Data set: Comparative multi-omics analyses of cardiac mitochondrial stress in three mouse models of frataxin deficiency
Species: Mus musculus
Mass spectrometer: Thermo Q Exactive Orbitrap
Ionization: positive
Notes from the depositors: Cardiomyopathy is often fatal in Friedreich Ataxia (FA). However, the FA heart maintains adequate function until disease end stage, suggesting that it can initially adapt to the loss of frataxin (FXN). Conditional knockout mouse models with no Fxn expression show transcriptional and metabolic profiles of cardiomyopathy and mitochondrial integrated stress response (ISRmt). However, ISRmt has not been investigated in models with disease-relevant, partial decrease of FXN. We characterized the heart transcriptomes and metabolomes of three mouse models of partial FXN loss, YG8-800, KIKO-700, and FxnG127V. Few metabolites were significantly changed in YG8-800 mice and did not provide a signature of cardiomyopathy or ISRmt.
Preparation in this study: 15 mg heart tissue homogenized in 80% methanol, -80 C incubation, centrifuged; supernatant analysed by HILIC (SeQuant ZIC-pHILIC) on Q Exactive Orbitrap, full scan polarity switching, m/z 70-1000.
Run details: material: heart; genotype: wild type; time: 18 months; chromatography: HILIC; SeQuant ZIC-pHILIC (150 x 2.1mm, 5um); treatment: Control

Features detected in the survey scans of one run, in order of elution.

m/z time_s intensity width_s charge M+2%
208.133 404 2.7e4 37 - -
206.139 404 2.6e4 13 - -
274.139 404 2.3e4 9 - -
186.124 406 1.3e5 110 1 -
144.982 406 9.5e4 26 - -
219.170 406 7.4e4 7 - -
292.053 406 6.1e4 16 - -
295.027 406 4.2e4 13 - -
196.064 406 2.9e4 9 - -
316.014 406 2.7e4 14 - -
180.102 406 2.6e4 23 - -
284.147 406 2.3e4 9 - -
126.128 406 2.3e4 40 - -
105.042 407 3.1e5 72 - -
74.060 407 1.1e5 41 - -
103.054 407 5.8e4 10 - -
190.086 407 5.6e4 12 - -
149.060 407 5.3e4 18 - -
270.058 407 5.3e4 12 - -
250.043 407 4.7e4 12 - -
397.110 407 4.5e4 10 - -
207.170 407 3.8e4 7 - -
248.076 407 3.1e4 10 - -
146.165 407 3.0e4 36 - -
434.064 407 2.2e4 13 - -
136.062 408 4.0e5 32 - -
98.058 408 2.4e5 12 - -
118.065 408 1.6e5 10 1 -
144.081 408 1.4e5 10 1 -
193.155 408 1.3e5 15 - -
304.222 408 1.2e5 17 1 -
134.129 408 1.1e5 13 - -
289.103 408 9.0e4 12 1 16
352.061 408 6.3e4 14 1 -
167.083 408 4.6e4 9 - -
328.223 408 4.5e4 20 - -
172.116 408 4.3e4 82 - -
159.100 408 3.6e4 45 - -
131.049 408 3.5e4 14 - -
226.024 408 3.2e4 12 - -
166.080 409 6.7e4 10 - -
207.112 409 5.9e4 13 - -
139.084 409 5.1e4 10 - -
146.980 409 4.1e4 29 - -
255.091 409 3.6e4 18 - -
77.073 409 3.6e4 9 - -
140.068 409 2.6e4 14 - -
421.137 409 2.4e4 10 - -
107.049 409 2.4e4 12 - -
185.092 409 2.2e4 40 - -
311.085 411 8.2e4 13 1 14
85.028 411 5.9e4 5 - -
336.042 411 5.4e4 8 - -
180.105 411 4.5e4 33 - -
181.014 411 3.2e4 28 - -
134.117 411 2.7e4 13 - -
251.076 411 2.6e4 6 - -
114.032 411 2.5e4 10 - -
116.107 412 1.2e5 22 - -
148.982 412 1.2e5 10 - -
102.055 412 5.8e4 43 - -
152.070 412 5.6e4 18 - -
192.102 412 2.6e4 12 - -
360.069 412 2.4e4 13 - -
148.097 413 1.4e5 10 - -
194.084 413 5.4e4 35 - -
117.102 413 4.4e4 29 - -
83.063 415 3.3e4 11 - -
112.039 415 2.4e4 36 - -
124.024 416 9.0e4 32 - -
188.128 416 7.0e4 9 - -
222.005 416 3.9e4 31 - -
279.191 417 1.7e5 7 - -
146.053 417 2.2e4 14 - -
204.106 418 3.0e5 15 - -
204.091 418 1.4e5 6 - -
318.077 418 1.2e5 14 - -
84.057 418 5.9e4 5 - -
212.091 418 3.6e4 10 - -
204.103 420 2.8e5 11 - -
277.100 420 2.1e5 12 - -
100.111 420 1.9e5 11 - -
184.064 420 1.5e5 13 - -
204.833 420 8.4e4 10 - -
258.069 420 8.0e4 11 - -
216.142 420 7.6e4 39 - -
102.090 421 1.7e5 9 - -
216.058 421 9.8e4 10 - -
180.159 421 9.0e4 12 - -
208.057 421 7.3e4 9 - -
400.080 421 3.3e4 14 - -
119.089 422 3.6e5 5 - -
432.270 422 3.2e5 9 1 -
176.066 422 3.1e5 11 - -
179.005 422 3.0e5 12 - -
255.118 422 2.4e5 11 - -
167.031 422 2.0e5 12 - -
242.078 422 2.0e5 9 - -
126.055 422 1.3e5 21 - -
133.099 422 7.5e4 4 - -
236.073 422 7.3e4 14 - -
348.174 422 7.2e4 7 - -
106.086 422 6.6e4 9 - -
308.107 422 6.6e4 5 - -
257.116 422 3.2e4 12 - -
173.128 423 2.5e5 10 - -
389.345 423 7.6e4 158 - -
102.091 425 1.6e5 14 - -
316.080 425 6.3e4 45 - -
176.107 425 6.0e4 16 - -
130.086 426 1.8e5 28 - -
186.112 426 6.6e4 14 - -
204.076 426 5.0e4 16 - -
198.169 426 4.1e4 9 - -
157.133 427 4.7e4 6 - -
162.112 427 3.4e4 15 - -
136.076 428 3.6e5 21 - -
204.030 428 7.2e4 8 - -
610.183 428 3.7e4 8 - -
168.946 428 3.7e4 6 - -
247.004 430 1.6e5 14 - -
159.157 430 8.3e4 30 - -
118.100 430 6.0e4 9 - -
346.233 430 5.7e4 10 - -
153.110 430 2.9e4 15 - -
335.033 430 2.9e4 15 - -
156.042 431 3.0e5 10 - -
376.047 431 6.9e4 19 - -
186.185 431 4.2e4 5 - -
119.083 432 2.6e5 10 - -
235.165 432 2.2e5 8 - -
177.136 432 7.7e4 10 - -
231.159 432 5.5e4 6 - -
213.160 432 4.6e4 5 - -
349.028 432 4.6e4 18 - -
395.054 432 3.9e4 9 - -
455.063 432 3.8e4 14 - -
209.091 432 3.7e4 9 - -
419.015 432 3.4e4 9 - -
260.062 432 2.6e4 13 - -
408.148 433 3.6e5 8 1 -
152.107 433 2.6e5 21 - -
354.078 433 6.1e4 14 - -
603.114 433 5.0e4 10 - -
288.191 433 4.6e4 9 - -
202.991 433 4.6e4 9 - -
397.034 433 4.4e4 8 - -
221.092 433 3.2e4 7 - -
644.127 433 3.1e4 9 - -
137.079 433 3.0e4 10 - -
439.100 433 2.8e4 9 - -
759.221 433 2.6e4 98 - -
617.108 433 2.5e4 8 - -
171.138 433 2.5e4 28 - -
313.051 435 4.0e5 18 - -
392.104 435 1.4e5 14 1 -
433.081 435 1.3e5 13 - -
137.040 435 1.1e5 6 - -
164.067 435 5.9e4 28 - -
329.025 435 4.5e4 11 - -
181.014 435 3.7e4 30 - -
154.086 435 3.3e4 11 - -
684.201 435 3.0e4 15 - -
515.084 435 2.8e4 14 - -
524.139 435 2.3e4 11 - -
118.091 436 2.7e5 11 - -
581.132 436 1.4e5 10 1 -
118.093 436 1.3e5 11 - -
326.159 436 1.0e5 13 1 -
136.112 436 5.1e4 81 - -
619.159 436 4.5e4 10 - -
157.133 436 4.3e4 80 - -
136.062 437 4.0e5 6 - -
138.043 437 1.9e5 13 1 -
178.072 437 1.5e5 13 - -
221.110 437 1.2e5 7 - -
502.157 437 1.1e5 14 1 -
268.103 437 9.7e4 5 - -
243.133 437 7.7e4 9 - -
532.163 437 6.9e4 10 - -
270.084 437 6.6e4 11 - -
184.097 437 6.5e4 10 - -
480.175 437 4.7e4 11 - -
72.081 437 3.9e4 10 - -
641.140 437 3.8e4 4 - -
255.091 437 3.5e4 16 - -
119.035 437 3.3e4 10 - -
257.074 437 3.2e4 6 - -
160.062 437 3.0e4 9 - -
154.072 437 2.7e4 11 - -
229.136 437 2.2e4 25 - -
231.143 437 2.2e4 7 - -
332.163 438 2.0e5 21 - -
159.027 438 1.4e5 11 - -
575.124 438 1.3e5 9 1 -
202.107 438 1.1e5 11 1 -
324.090 438 7.5e4 9 - -
372.151 438 4.9e4 10 - -
283.114 438 4.6e4 9 - -
258.073 438 4.4e4 5 - -
